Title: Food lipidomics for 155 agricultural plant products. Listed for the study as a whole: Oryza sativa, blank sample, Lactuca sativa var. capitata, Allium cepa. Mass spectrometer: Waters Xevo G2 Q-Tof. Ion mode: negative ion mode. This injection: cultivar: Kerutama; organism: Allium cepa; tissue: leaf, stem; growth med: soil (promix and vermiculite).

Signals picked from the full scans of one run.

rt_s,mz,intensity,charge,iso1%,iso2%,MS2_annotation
209,999.5731,1.4e3,-,-,-,
209,972.5502,8.5e2,-,-,-,
211,981.5788,2.7e5,1,57,21,
211,935.5738,2.4e4,1,58,20,
211,995.5945,8.7e3,1,47,-,
211,1095.5569,2.3e3,-,-,-,
213,741.4721,1.2e5,-,-,-,
213,831.5051,9.9e3,1,52,-,
213,1486.9633,8.4e3,-,-,-,
213,843.5244,3.3e3,1,26,-,
213,840.4372,1.8e3,-,-,-,
215,355.3225,6.3e3,-,-,-,
215,791.4974,1.3e3,-,-,-,
217,743.4865,1.6e5,1,48,12,
217,1487.9794,2.8e4,1,82,36,
217,843.4167,4.9e3,1,44,-,
220,817.5145,3.2e4,1,46,-,
220,707.4650,1.3e4,1,43,-,C40H68O8P-
220,769.5074,3.9e3,-,-,-,
220,731.5462,2.0e3,-,-,-,
220,1563.0138,2.0e3,-,-,-,
222,983.5946,2.1e4,-,-,-,
222,681.4493,7.7e3,-,-,-,C38H66O8P-
222,985.6020,4.8e3,-,-,-,
224,1518.0207,3.0e3,-,-,-,
224,845.5363,1.1e3,1,27,53,
225,819.5262,9.6e5,1,49,16,
225,773.5228,1.6e4,1,55,-,
225,759.5463,9.9e3,-,-,-,
225,836.5205,7.2e3,1,31,-,
225,933.5064,3.8e3,-,-,-,
225,1550.0571,3.3e3,-,-,-,
225,857.5471,2.2e3,-,-,-,
225,810.5005,1.6e3,-,-,-,
225,860.5425,1.1e3,-,-,-,
225,158.9753,8.9e2,-,-,-,
228,745.5022,6.1e4,1,47,-,PG 34:2; C40H75O10P [M-H]-
228,793.5145,3.2e4,-,-,-,SQDG 32:0; C41H78O12S [M-H]-
228,824.5447,1.5e4,1,44,13,PC 36:5; C44H78NO8P [M+HCOO]-
228,843.5303,4.3e3,-,-,-,
228,277.2176,3.4e3,-,-,-,
228,1523.0416,3.0e3,-,-,-,
228,1459.0189,2.2e3,1,104,-,
228,748.5111,1.8e3,-,-,-,
230,683.4648,8.4e3,1,38,-,
230,736.4905,8.2e3,-,-,-,
230,795.5213,5.7e3,1,37,-,
230,1492.0095,5.6e3,-,-,-,
230,1494.0121,3.7e3,-,-,-,
230,1456.9839,2.1e3,-,-,-,
230,845.4285,9.7e2,1,70,-,
232,959.5942,1.3e5,1,59,19,
232,719.4874,2.2e4,1,42,-,C38H73O10P [M-H]-
232,709.4812,1.7e4,1,44,11,*OCC(COP(=O)(O)OC)O* with * = 2 chains; 36:4 in total; C40H71O8P [M-H]-
232,913.5894,1.3e4,1,48,-,
234,985.6109,2.0e4,-,-,-,
234,771.5212,1.3e3,1,41,-,
236,800.5454,3.6e4,1,54,16,PC 34:3; C42H78NO8P [M+HCOO]-
236,836.5373,1.2e3,-,-,-,
238,821.5439,6.6e4,1,53,16,
238,721.5027,3.0e4,-,-,-,PG 32:0; C38H75O10P [M-H]-
238,712.4940,2.4e4,1,39,-,PE 34:3; C39H72NO8P [M-H]-
238,383.3539,1.3e4,-,-,-,C24H47O3-
238,811.5089,1.7e3,1,62,-,
240,826.5614,6.9e4,1,50,15,
240,685.4830,2.9e4,1,40,-,C38H70O8P-
240,766.5412,1.5e3,1,74,-,
240,1464.0424,1.3e3,-,-,-,
240,838.5411,9.7e2,-,-,-,
242,738.5097,4.2e4,1,49,-,C41H74NO8P [M-H]-
242,747.5194,2.6e4,1,47,-,PG 34:1; C40H77O10P [M-H]-
244,961.6119,1.7e4,1,61,24,
244,659.4681,9.8e2,-,-,-,
246,847.5579,4.5e3,-,-,-,
246,711.4960,3.5e3,-,-,-,
246,773.5288,2.0e3,1,67,-,
246,849.5591,1.1e3,-,-,-,
247,852.5676,1.3e3,-,-,-,
248,816.5722,2.1e3,1,31,-,
249,802.5616,9.1e4,1,52,12,
249,797.5429,2.7e4,1,48,15,
249,1561.1397,3.0e3,1,51,-,
249,742.5387,2.7e3,1,58,-,
250,1472.0626,5.9e3,1,66,29,
250,1467.0418,3.0e3,1,116,-,
250,397.3673,1.2e3,-,-,-,
252,714.5089,1.3e5,1,43,10,
252,823.5583,2.7e4,1,53,-,
252,987.6279,8.3e3,1,65,14,
252,1430.0212,5.4e3,1,90,-,
252,1494.0686,5.0e3,1,59,-,
252,612.5408,1.3e3,-,-,-,
254,1498.0734,9.6e2,1,82,-,
254,688.5056,8.5e2,-,-,-,
256,828.5749,1.6e4,1,48,14,
256,740.5237,8.6e3,1,38,-,PE 36:3; C41H76NO8P [M-H]-
256,1498.0911,9.4e2,-,-,-,
257,963.6238,2.6e3,-,-,-,
259,749.5335,1.1e4,1,49,14,PG 34:0; C40H79O10P [M-H]-
259,178.8417,2.5e3,-,-,-,
